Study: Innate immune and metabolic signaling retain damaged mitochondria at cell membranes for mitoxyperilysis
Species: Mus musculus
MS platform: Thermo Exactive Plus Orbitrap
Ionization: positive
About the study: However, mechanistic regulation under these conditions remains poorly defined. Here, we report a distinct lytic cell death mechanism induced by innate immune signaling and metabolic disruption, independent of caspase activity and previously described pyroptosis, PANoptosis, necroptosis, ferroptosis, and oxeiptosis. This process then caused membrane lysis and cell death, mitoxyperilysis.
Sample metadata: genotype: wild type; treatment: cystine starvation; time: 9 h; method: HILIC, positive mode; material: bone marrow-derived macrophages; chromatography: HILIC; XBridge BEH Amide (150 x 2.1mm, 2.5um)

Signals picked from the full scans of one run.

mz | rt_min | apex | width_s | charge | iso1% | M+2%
646.0074 | 16.76 | 2.9e6 | 11 | 1 | 20 | -
728.0097 | 16.76 | 2.3e6 | 14 | 1 | 19 | -
74.0963 | 16.76 | 1.9e6 | 32 | - | - | -
885.0205 | 16.76 | 1.9e6 | 39 | - | - | -
810.0123 | 16.76 | 1.8e6 | 11 | 1 | 21 | -
892.0153 | 16.76 | 1.1e6 | 11 | - | - | -
831.4962 | 16.76 | 9.2e5 | 32 | - | - | -
867.5150 | 16.76 | 8.4e5 | 9 | - | - | -
826.5146 | 16.76 | 7.8e5 | 9 | 2 | 64 | -
785.5129 | 16.76 | 7.2e5 | 9 | - | - | -
744.5120 | 16.76 | 4.8e5 | 14 | - | - | -
169.9856 | 16.76 | 4.3e5 | 9 | - | - | -
184.1024 | 16.76 | 3.5e5 | 18 | - | - | -
703.5100 | 16.76 | 3.5e5 | 9 | - | - | -
680.5152 | 16.76 | 2.6e5 | 16 | - | - | -
185.0887 | 16.76 | 2.3e5 | 34 | - | - | -
278.9530 | 16.80 | 2.3e6 | 61 | - | - | -
442.9589 | 16.80 | 1.8e6 | 59 | - | - | -
146.0187 | 16.80 | 1.3e6 | 198 | - | - | -
746.9988 | 16.80 | 7.5e5 | 41 | - | - | -
803.5190 | 16.80 | 6.6e5 | 34 | - | - | -
543.9818 | 16.80 | 4.6e5 | 32 | - | - | -
219.0712 | 16.80 | 3.6e5 | 16 | - | - | -
772.9695 | 16.80 | 3.4e5 | 7 | - | - | -
268.9521 | 16.80 | 3.2e5 | 25 | - | - | -
771.9724 | 16.80 | 3.2e5 | 34 | - | - | -
271.9722 | 16.80 | 3.0e5 | 20 | - | - | -
677.9745 | 16.84 | 4.7e5 | 16 | - | - | -
455.3120 | 16.84 | 4.3e5 | 83 | - | - | -
622.0664 | 16.84 | 3.3e5 | 9 | - | - | -
132.9870 | 16.84 | 2.6e5 | 9 | - | - | -
209.0781 | 16.84 | 2.5e5 | 18 | - | - | -
354.0760 | 16.88 | 2.6e6 | 9 | - | - | -
244.0785 | 16.88 | 2.1e6 | 9 | - | - | -
436.0791 | 16.88 | 1.6e6 | 11 | - | - | -
296.9923 | 16.88 | 1.2e6 | 9 | - | - | -
286.0890 | 16.88 | 1.2e6 | 11 | - | - | -
518.0824 | 16.88 | 1.1e6 | 11 | - | - | -
721.0154 | 16.88 | 8.4e5 | 65 | - | - | -
682.0861 | 16.88 | 6.7e5 | 9 | - | - | -
600.0174 | 16.88 | 6.2e5 | 41 | - | - | -
600.0853 | 16.88 | 5.8e5 | 11 | - | - | -
540.0644 | 16.88 | 4.0e5 | 14 | - | - | -
847.9941 | 16.88 | 3.4e5 | 20 | - | - | -
786.0710 | 16.88 | 3.2e5 | 9 | - | - | -
764.0885 | 16.88 | 3.1e5 | 9 | - | - | -
525.9656 | 16.88 | 3.0e5 | 56 | - | - | -
721.5166 | 16.88 | 2.8e5 | 11 | - | - | -
460.9984 | 16.88 | 2.7e5 | 9 | - | - | -
556.0327 | 16.88 | 2.6e5 | 9 | - | - | -
493.9629 | 16.88 | 2.3e5 | 11 | - | - | -
292.9588 | 16.88 | 2.3e5 | 14 | - | - | -
335.0939 | 16.88 | 2.2e5 | 9 | - | - | -
331.0841 | 16.92 | 1.1e6 | 9 | - | - | -
249.0815 | 16.92 | 9.5e5 | 9 | - | - | -
104.9641 | 16.92 | 4.0e5 | 25 | - | - | -
832.4959 | 16.92 | 3.2e5 | 36 | - | - | -
607.9681 | 16.92 | 2.6e5 | 45 | - | - | -
105.9967 | 16.92 | 2.5e5 | 29 | - | - | -
790.0402 | 16.95 | 2.0e6 | 11 | 1 | 25 | -
872.0425 | 16.95 | 1.5e6 | 11 | - | - | -
216.0215 | 16.95 | 1.3e6 | 13 | - | - | -
816.5285 | 16.95 | 7.0e5 | 13 | 2 | 69 | -
898.5306 | 16.95 | 6.8e5 | 9 | - | - | -
775.5265 | 16.95 | 6.5e5 | 9 | 2 | 59 | -
327.0506 | 16.95 | 5.1e5 | 9 | - | - | -
734.5261 | 16.95 | 4.9e5 | 11 | - | - | -
186.9283 | 16.95 | 2.7e5 | 27 | - | - | -
391.9830 | 16.99 | 3.4e5 | 11 | - | - | -
205.9955 | 16.99 | 3.3e5 | 16 | - | - | -
626.9879 | 16.99 | 2.7e5 | 20 | - | - | -
207.0989 | 16.99 | 2.4e5 | 52 | - | - | -
369.0721 | 17.03 | 2.6e6 | 9 | - | - | -
615.0801 | 17.03 | 1.7e6 | 9 | 1 | 21 | -
533.0788 | 17.03 | 1.5e6 | 9 | - | - | -
451.0754 | 17.03 | 9.2e5 | 9 | - | - | -
697.0829 | 17.03 | 7.7e5 | 9 | - | - | -
287.0694 | 17.03 | 7.5e5 | 13 | - | - | -
779.0853 | 17.03 | 6.2e5 | 9 | - | - | -
185.1817 | 17.03 | 4.9e5 | 43 | - | - | -
516.7667 | 17.03 | 4.8e5 | 16 | - | - | -
440.1207 | 17.03 | 4.5e5 | 7 | - | - | -
743.5142 | 17.03 | 4.1e5 | 9 | - | - | -
227.9772 | 17.03 | 3.8e5 | 16 | - | - | -
784.5138 | 17.03 | 3.3e5 | 13 | - | - | -
755.5359 | 17.06 | 3.0e6 | 13 | 1 | 20 | -
796.5379 | 17.06 | 2.9e6 | 11 | 1 | 13 | -
564.1451 | 17.06 | 2.8e6 | 9 | - | - | -
878.5403 | 17.06 | 2.6e6 | 13 | 2 | 55 | -
728.1500 | 17.06 | 2.3e6 | 9 | - | - | -
177.0374 | 17.06 | 2.3e6 | 9 | - | - | -
137.0450 | 17.06 | 2.1e6 | 9 | - | - | -
714.5352 | 17.06 | 2.0e6 | 13 | 2 | 44 | -
322.1863 | 17.06 | 2.0e6 | 9 | 1 | 20 | -
791.0605 | 17.06 | 1.9e6 | 9 | - | - | -
873.0633 | 17.06 | 1.8e6 | 11 | 1 | 16 | -
155.0555 | 17.06 | 1.8e6 | 9 | - | - | -
838.0399 | 17.06 | 1.6e6 | 16 | - | - | -
797.0390 | 17.06 | 1.4e6 | 13 | - | - | -
460.1606 | 17.06 | 1.3e6 | 9 | - | - | -
810.1527 | 17.06 | 1.2e6 | 9 | - | - | -
756.0375 | 17.06 | 1.2e6 | 11 | 2 | 48 | -
709.0573 | 17.06 | 1.2e6 | 9 | - | - | -
432.0042 | 17.06 | 1.1e6 | 11 | - | - | -
341.0430 | 17.06 | 9.9e5 | 9 | - | - | -
562.0101 | 17.06 | 9.3e5 | 9 | - | - | -
480.0075 | 17.06 | 9.2e5 | 9 | - | - | -
503.0529 | 17.06 | 8.9e5 | 9 | - | - | -
644.0124 | 17.06 | 8.6e5 | 11 | - | - | -
344.1685 | 17.06 | 8.0e5 | 7 | - | - | -
750.5599 | 17.06 | 7.9e5 | 9 | - | - | -
726.0153 | 17.06 | 7.2e5 | 9 | - | - | -
316.0014 | 17.06 | 6.5e5 | 11 | - | - | -
791.5622 | 17.06 | 6.0e5 | 11 | - | - | -
267.9984 | 17.06 | 5.8e5 | 9 | - | - | -
177.0744 | 17.06 | 5.3e5 | 9 | - | - | -
514.0075 | 17.06 | 5.0e5 | 9 | - | - | -
350.0013 | 17.06 | 5.0e5 | 9 | - | - | -
825.5169 | 17.06 | 4.6e5 | 11 | - | - | -
259.0405 | 17.06 | 4.3e5 | 9 | - | - | -
523.9653 | 17.06 | 4.0e5 | 18 | - | - | -
678.0116 | 17.06 | 3.8e5 | 7 | - | - | -
133.0737 | 17.06 | 3.8e5 | 11 | - | - | -
313.1237 | 17.06 | 3.5e5 | 7 | - | - | -
661.5115 | 17.06 | 3.5e5 | 9 | - | - | -
423.0457 | 17.06 | 3.4e5 | 11 | - | - | -
143.0065 | 17.06 | 3.4e5 | 9 | - | - | -
760.0143 | 17.06 | 3.0e5 | 9 | - | - | -
90.0548 | 17.06 | 3.0e5 | 11 | - | - | -
276.9577 | 17.06 | 2.2e5 | 20 | - | - | -
155.9740 | 17.10 | 2.1e6 | 43 | - | - | -
337.1447 | 17.10 | 1.5e6 | 13 | - | - | -
673.5332 | 17.10 | 1.4e6 | 13 | 2 | 45 | -
98.5119 | 17.10 | 1.3e6 | 47 | - | - | -
269.1600 | 17.10 | 1.2e6 | 9 | - | - | -
197.0006 | 17.10 | 9.8e5 | 61 | - | - | -
632.5326 | 17.10 | 7.9e5 | 11 | 2 | 38 | -
398.0042 | 17.10 | 6.4e5 | 9 | - | - | -
291.1419 | 17.10 | 5.7e5 | 9 | - | - | -
113.9635 | 17.10 | 5.2e5 | 128 | - | - | -
239.1612 | 17.10 | 2.6e5 | 11 | - | - | -
193.0833 | 17.10 | 2.6e5 | 41 | - | - | -
754.5002 | 17.10 | 2.6e5 | 11 | - | - | -
890.0201 | 17.10 | 2.3e5 | 9 | - | - | -
154.9771 | 17.10 | 2.2e5 | 31 | - | - | -
294.1804 | 17.14 | 3.0e6 | 9 | - | - | -
316.1621 | 17.14 | 1.5e6 | 7 | - | - | -
338.1443 | 17.14 | 9.8e5 | 9 | - | - | -
420.1472 | 17.14 | 8.3e5 | 9 | - | - | -
502.1502 | 17.14 | 7.9e5 | 11 | - | - | -
584.1532 | 17.14 | 7.2e5 | 7 | - | - | -
666.1558 | 17.14 | 7.0e5 | 9 | - | - | -
419.1478 | 17.14 | 5.4e5 | 9 | - | - | -
748.1568 | 17.14 | 5.0e5 | 7 | - | - | -
393.2965 | 17.14 | 4.9e5 | 159 | - | - | -
362.9561 | 17.14 | 4.5e5 | 13 | - | - | -
217.0614 | 17.14 | 4.1e5 | 11 | - | - | -
263.0733 | 17.14 | 3.2e5 | 9 | - | - | -
181.0833 | 17.14 | 3.0e5 | 61 | - | - | -
266.0968 | 17.18 | 2.9e6 | 9 | - | - | -
125.0208 | 17.18 | 1.9e6 | 9 | - | - | -
430.1028 | 17.18 | 1.2e6 | 9 | - | - | -
189.1343 | 17.18 | 1.1e6 | 11 | - | - | -
348.0996 | 17.18 | 6.5e5 | 9 | - | - | -
852.9714 | 17.18 | 6.0e5 | 59 | - | - | -
526.9628 | 17.18 | 4.0e5 | 13 | - | - | -
195.0989 | 17.18 | 3.5e5 | 74 | - | - | -
447.0192 | 17.18 | 2.7e5 | 56 | - | - | -
277.9561 | 17.18 | 2.5e5 | 25 | - | - | -
335.0938 | 17.18 | 2.3e5 | 16 | - | - | -
638.0102 | 17.21 | 2.0e6 | 45 | 1 | 18 | -
185.0491 | 17.21 | 4.8e5 | 29 | - | - | -
718.9764 | 17.21 | 4.7e5 | 18 | - | - | -
104.9637 | 17.21 | 4.3e5 | 25 | - | - | -
173.9847 | 17.21 | 4.0e5 | 59 | - | - | -
89.5066 | 17.21 | 4.0e5 | 27 | - | - | -
129.0520 | 17.21 | 3.3e5 | 34 | - | - | -
762.5174 | 17.21 | 3.2e5 | 14 | - | - | -
271.1871 | 17.21 | 3.1e5 | 81 | - | - | -
493.9631 | 17.21 | 2.7e5 | 14 | - | - | -
211.1162 | 17.21 | 2.6e5 | 9 | - | - | -
596.4751 | 17.21 | 2.6e5 | 14 | - | - | -
251.0317 | 17.21 | 2.3e5 | 13 | - | - | -
803.0181 | 17.25 | 1.6e6 | 49 | 1 | 12 | -
518.0144 | 17.25 | 9.2e5 | 60 | - | - | -
631.0641 | 17.25 | 7.9e5 | 11 | - | - | -
467.0592 | 17.25 | 7.1e5 | 11 | - | - | -
572.0392 | 17.25 | 4.3e5 | 11 | - | - | -
365.0718 | 17.25 | 2.5e5 | 18 | - | - | -
303.0531 | 17.29 | 1.4e6 | 9 | - | - | -
221.0504 | 17.29 | 1.3e6 | 9 | - | - | -
162.0248 | 17.29 | 9.3e5 | 9 | - | - | -
326.0301 | 17.29 | 9.0e5 | 9 | - | - | -
549.0625 | 17.29 | 8.7e5 | 11 | - | - | -
385.0558 | 17.29 | 7.1e5 | 11 | - | - | -
199.0688 | 17.29 | 5.5e5 | 11 | - | - | -
713.0662 | 17.29 | 4.1e5 | 9 | - | - | -
759.9774 | 17.29 | 3.8e5 | 25 | - | - | -
750.0315 | 17.29 | 3.3e5 | 18 | 2 | 84 | -
490.0365 | 17.29 | 3.2e5 | 20 | - | - | -
820.0512 | 17.33 | 2.5e6 | 18 | 1 | 27 | -
333.0635 | 17.33 | 1.9e6 | 9 | - | - | -
251.0607 | 17.33 | 1.5e6 | 9 | - | - | -
229.0790 | 17.33 | 1.4e6 | 9 | - | - | -
831.5341 | 17.33 | 1.2e6 | 20 | 1 | 20 | -
579.0724 | 17.33 | 1.1e6 | 9 | - | - | -
749.5300 | 17.33 | 9.6e5 | 20 | 1 | 28 | 21
415.0665 | 17.33 | 9.1e5 | 7 | - | - | -
872.5344 | 17.33 | 9.1e5 | 18 | 2 | 83 | -
661.0746 | 17.33 | 8.4e5 | 7 | - | - | -
496.0186 | 17.33 | 7.3e5 | 11 | - | - | -
269.1150 | 17.33 | 6.5e5 | 18 | - | - | -
268.8835 | 17.33 | 5.5e5 | 16 | - | - | -
255.1446 | 17.33 | 4.9e5 | 7 | - | - | -
279.9695 | 17.33 | 4.5e5 | 11 | - | - | -
721.5127 | 17.33 | 4.2e5 | 11 | - | - | -
831.4959 | 17.33 | 4.0e5 | 16 | - | - | -
749.9904 | 17.33 | 3.5e5 | 25 | - | - | -
628.5162 | 17.33 | 3.4e5 | 9 | - | - | -
597.5110 | 17.33 | 3.3e5 | 22 | - | - | -
166.0837 | 17.33 | 3.1e5 | 9 | - | - | -
146.0922 | 17.33 | 3.1e5 | 9 | - | - | -
680.5082 | 17.33 | 3.0e5 | 14 | - | - | -
824.0290 | 17.33 | 2.8e5 | 9 | - | - | -
669.5180 | 17.33 | 2.8e5 | 14 | - | - | -
199.0064 | 17.33 | 2.7e5 | 7 | - | - | -
354.0079 | 17.33 | 2.5e5 | 18 | - | - | -
186.9117 | 17.33 | 2.4e5 | 14 | - | - | -
62.9818 | 17.33 | 2.2e5 | 7 | - | - | -
281.9649 | 17.33 | 2.2e5 | 11 | - | - | -
246.0318 | 17.36 | 2.5e6 | 20 | 1 | 8 | -
790.5321 | 17.36 | 1.0e6 | 18 | - | - | -
708.5292 | 17.36 | 7.6e5 | 11 | - | - | -
183.0738 | 17.36 | 7.3e5 | 7 | - | - | -
414.0152 | 17.36 | 7.0e5 | 14 | - | - | -
387.0717 | 17.36 | 7.0e5 | 14 | - | - | -
667.5290 | 17.36 | 5.6e5 | 14 | - | - | -
257.9879 | 17.36 | 3.9e5 | 18 | - | - | -
633.0799 | 17.36 | 3.2e5 | 11 | - | - | -
269.0431 | 17.36 | 3.0e5 | 40 | - | - | -
529.0225 | 17.36 | 2.9e5 | 29 | - | - | -
469.0748 | 17.36 | 2.7e5 | 11 | - | - | -
689.9829 | 17.36 | 2.4e5 | 14 | - | - | -
185.1415 | 17.36 | 2.3e5 | 20 | - | - | -
205.0556 | 17.40 | 2.0e6 | 9 | - | - | -
287.0581 | 17.40 | 1.3e6 | 9 | - | - | -
488.1341 | 17.40 | 1.2e6 | 11 | - | - | -
245.0626 | 17.40 | 1.2e6 | 11 | - | - | -
369.0610 | 17.40 | 1.2e6 | 9 | - | - | -
173.0296 | 17.40 | 6.3e5 | 9 | - | - | -
832.0355 | 17.40 | 5.8e5 | 14 | - | - | -
337.0350 | 17.40 | 5.1e5 | 9 | - | - | -
857.5293 | 17.40 | 5.0e5 | 16 | - | - | -
603.0697 | 17.40 | 5.0e5 | 13 | - | - | -
292.0871 | 17.40 | 4.1e5 | 7 | - | - | -
349.0473 | 17.40 | 3.8e5 | 9 | - | - | -
344.1684 | 17.40 | 3.5e5 | 9 | - | - | -
268.9522 | 17.40 | 3.1e5 | 36 | - | - | -
146.1174 | 17.40 | 3.0e5 | 11 | - | - | -
592.1186 | 17.40 | 2.8e5 | 7 | - | - | -
250.1021 | 17.40 | 2.6e5 | 7 | - | - | -
652.5232 | 17.40 | 2.2e5 | 11 | - | - | -
708.0375 | 17.44 | 2.9e6 | 13 | - | - | -
216.0215 | 17.44 | 2.4e6 | 13 | - | - | -
790.0402 | 17.44 | 2.4e6 | 13 | - | - | -
107.0701 | 17.44 | 1.7e6 | 34 | - | - | -
872.0424 | 17.44 | 1.4e6 | 13 | - | - | -
357.0610 | 17.44 | 9.5e5 | 13 | - | - | -
816.5287 | 17.44 | 9.1e5 | 11 | - | - | -
322.1863 | 17.44 | 8.3e5 | 11 | - | - | -
317.0687 | 17.44 | 8.3e5 | 7 | - | - | -
235.0660 | 17.44 | 7.9e5 | 7 | - | - | -
775.5261 | 17.44 | 7.8e5 | 11 | 1 | 29 | -
374.0898 | 17.44 | 5.7e5 | 9 | - | - | -
734.5258 | 17.44 | 5.3e5 | 13 | 2 | 55 | -
327.0507 | 17.44 | 5.2e5 | 7 | - | - | -
521.0676 | 17.44 | 5.0e5 | 11 | - | - | -
898.5306 | 17.44 | 5.0e5 | 9 | 2 | 59 | -
344.0795 | 17.44 | 4.4e5 | 9 | - | - | -
817.0284 | 17.44 | 4.1e5 | 14 | - | - | -
168.0993 | 17.44 | 4.1e5 | 13 | - | - | -
366.1502 | 17.44 | 3.9e5 | 11 | - | - | -
685.0717 | 17.44 | 3.3e5 | 7 | - | - | -
90.0548 | 17.44 | 2.9e5 | 11 | - | - | -
213.9618 | 17.44 | 2.3e5 | 9 | - | - | -
220.1053 | 17.44 | 2.3e5 | 11 | - | - | -
185.0883 | 17.44 | 2.2e5 | 27 | - | - | -
313.0350 | 17.48 | 9.7e5 | 7 | - | - | -
215.0998 | 17.48 | 5.4e5 | 9 | - | - | -
399.0718 | 17.48 | 5.2e5 | 11 | - | - | -
477.0411 | 17.48 | 3.6e5 | 11 | - | - | -
671.0578 | 17.48 | 3.0e5 | 9 | - | - | -
753.0582 | 17.48 | 2.5e5 | 7 | - | - | -
858.0269 | 17.51 | 3.1e6 | 16 | 1 | 24 | -
202.0060 | 17.51 | 2.2e6 | 14 | - | - | -
809.5207 | 17.51 | 1.6e6 | 14 | 2 | 55 | -
299.0192 | 17.51 | 1.4e6 | 11 | - | - | -
891.5230 | 17.51 | 1.4e6 | 11 | 1 | 17 | -
686.5161 | 17.51 | 9.1e5 | 11 | - | - | -
343.0453 | 17.51 | 8.0e5 | 14 | - | - | -
851.0225 | 17.51 | 7.3e5 | 14 | - | - | -
728.0200 | 17.51 | 6.3e5 | 11 | - | - | -
892.0250 | 17.51 | 6.2e5 | 16 | - | - | -
791.0336 | 17.51 | 5.3e5 | 20 | - | - | -
589.0545 | 17.51 | 4.8e5 | 11 | - | - | -
507.0520 | 17.51 | 4.5e5 | 7 | - | - | -
263.0733 | 17.51 | 4.3e5 | 11 | - | - | -
709.0309 | 17.51 | 4.1e5 | 16 | - | - | -
727.5180 | 17.55 | 1.7e6 | 11 | - | - | -
850.5211 | 17.55 | 1.6e6 | 14 | - | - | -
768.5186 | 17.55 | 1.3e6 | 16 | 2 | 50 | -
207.0348 | 17.55 | 1.2e6 | 7 | - | - | -
535.0467 | 17.55 | 6.6e5 | 7 | - | - | -
148.0343 | 17.55 | 6.0e5 | 9 | - | - | -
846.0239 | 17.55 | 4.5e5 | 47 | - | - | -
558.0482 | 17.55 | 4.0e5 | 9 | - | - | -
371.0402 | 17.55 | 3.6e5 | 7 | - | - | -
645.5154 | 17.55 | 3.6e5 | 14 | - | - | -
312.0396 | 17.59 | 6.1e5 | 9 | - | - | -
456.9647 | 17.59 | 2.5e5 | 11 | - | - | -
724.0283 | 17.63 | 1.2e6 | 9 | - | - | -
806.0310 | 17.63 | 1.1e6 | 9 | - | - | -
824.5239 | 17.63 | 1.0e6 | 9 | - | - | -
783.5222 | 17.63 | 9.6e5 | 11 | - | - | -
742.5213 | 17.63 | 9.6e5 | 9 | - | - | -
660.5186 | 17.63 | 7.7e5 | 9 | - | - | -
139.0976 | 17.63 | 6.1e5 | 13 | - | - | -
338.1812 | 17.63 | 5.7e5 | 11 | - | - | -
494.9732 | 17.63 | 4.9e5 | 25 | - | - | -
478.0213 | 17.63 | 4.9e5 | 13 | - | - | -
740.9807 | 17.63 | 4.7e5 | 22 | - | - | -
876.5152 | 17.63 | 4.4e5 | 7 | 2 | 66 | -
199.0063 | 17.63 | 3.1e5 | 9 | - | - | -
301.1399 | 17.63 | 2.3e5 | 13 | - | - | -
538.0423 | 17.66 | 2.7e6 | 11 | - | - | -
378.0111 | 17.66 | 2.4e6 | 9 | - | - | -
642.0259 | 17.66 | 2.3e6 | 9 | - | - | -
319.0478 | 17.66 | 2.3e6 | 9 | - | - | -
624.0193 | 17.66 | 2.0e6 | 11 | - | - | -
330.0719 | 17.66 | 1.9e6 | 11 | - | - | -
237.0452 | 17.66 | 1.7e6 | 9 | - | - | -
706.0216 | 17.66 | 1.6e6 | 11 | 1 | 22 | -
702.0462 | 17.66 | 1.4e6 | 11 | - | - | -
788.0243 | 17.66 | 1.4e6 | 11 | - | - | -
701.5196 | 17.66 | 1.1e6 | 9 | - | - | -
870.0270 | 17.66 | 1.1e6 | 9 | - | - | -
565.0564 | 17.66 | 1.1e6 | 9 | - | - | -
647.0585 | 17.66 | 9.4e5 | 9 | - | - | -
483.0540 | 17.66 | 9.3e5 | 9 | - | - | -
784.0488 | 17.66 | 7.7e5 | 9 | - | - | -
215.0634 | 17.66 | 6.9e5 | 9 | - | - | -
815.5201 | 17.66 | 6.6e5 | 9 | - | - | -
576.9757 | 17.66 | 5.5e5 | 20 | - | - | -
619.5169 | 17.66 | 5.4e5 | 16 | - | - | -
750.9958 | 17.66 | 5.0e5 | 20 | - | - | -
658.3240 | 17.66 | 4.9e5 | 9 | - | - | -
774.5185 | 17.66 | 4.8e5 | 9 | - | - | -
865.5247 | 17.66 | 4.7e5 | 9 | - | - | -
833.0000 | 17.66 | 4.6e5 | 18 | - | - | -
729.0609 | 17.66 | 4.6e5 | 7 | - | - | -
627.9934 | 17.66 | 4.4e5 | 27 | - | - | -
866.0513 | 17.66 | 3.8e5 | 9 | - | - | -
897.5221 | 17.66 | 3.4e5 | 9 | - | - | -
794.5130 | 17.66 | 3.0e5 | 9 | - | - | -
414.1685 | 17.66 | 2.9e5 | 9 | - | - | -
278.0714 | 17.70 | 8.1e5 | 11 | - | - | -
360.0741 | 17.70 | 7.0e5 | 11 | - | - | -
472.9910 | 17.70 | 6.7e5 | 22 | - | - | -
256.0898 | 17.70 | 5.9e5 | 9 | - | - | -
442.0774 | 17.70 | 5.7e5 | 11 | - | - | -
310.1840 | 17.70 | 5.4e5 | 18 | - | - | -
658.9781 | 17.70 | 5.4e5 | 25 | - | - | -
332.1656 | 17.70 | 4.8e5 | 13 | - | - | -
733.5175 | 17.70 | 4.2e5 | 11 | - | - | -
606.0839 | 17.70 | 3.9e5 | 13 | - | - | -
554.9936 | 17.70 | 3.3e5 | 20 | - | - | -
123.0027 | 17.70 | 2.4e5 | 27 | - | - | -
221.0180 | 17.74 | 3.1e6 | 7 | - | - | -
105.1039 | 17.74 | 1.4e6 | 11 | - | - | -
807.5617 | 17.74 | 1.0e6 | 9 | - | - | -
288.2021 | 17.74 | 6.5e5 | 34 | - | - | -
280.9766 | 17.74 | 4.4e5 | 11 | - | - | -
421.1308 | 17.74 | 3.8e5 | 11 | - | - | -
822.9828 | 17.74 | 3.8e5 | 22 | - | - | -
377.1048 | 17.74 | 2.9e5 | 9 | - | - | -
296.0650 | 17.78 | 2.9e6 | 11 | - | - | -
384.0759 | 17.78 | 2.5e6 | 11 | - | - | -
772.1069 | 17.78 | 2.0e6 | 9 | - | - | -
466.0791 | 17.78 | 1.4e6 | 9 | - | - | -
548.0826 | 17.78 | 1.1e6 | 9 | - | - | -
86.0962 | 17.78 | 8.7e5 | 9 | - | - | -
848.5617 | 17.78 | 8.0e5 | 7 | - | - | -
362.9790 | 17.78 | 7.5e5 | 7 | - | - | -
281.0882 | 17.78 | 7.3e5 | 9 | - | - | -
766.5600 | 17.78 | 6.1e5 | 9 | - | - | -
497.0026 | 17.78 | 4.1e5 | 16 | - | - | -
682.9882 | 17.78 | 4.0e5 | 11 | - | - | -
791.9976 | 17.78 | 3.6e5 | 16 | - | - | -
292.0193 | 17.78 | 2.7e5 | 16 | - | - | -
763.0360 | 17.78 | 2.3e5 | 9 | - | - | -
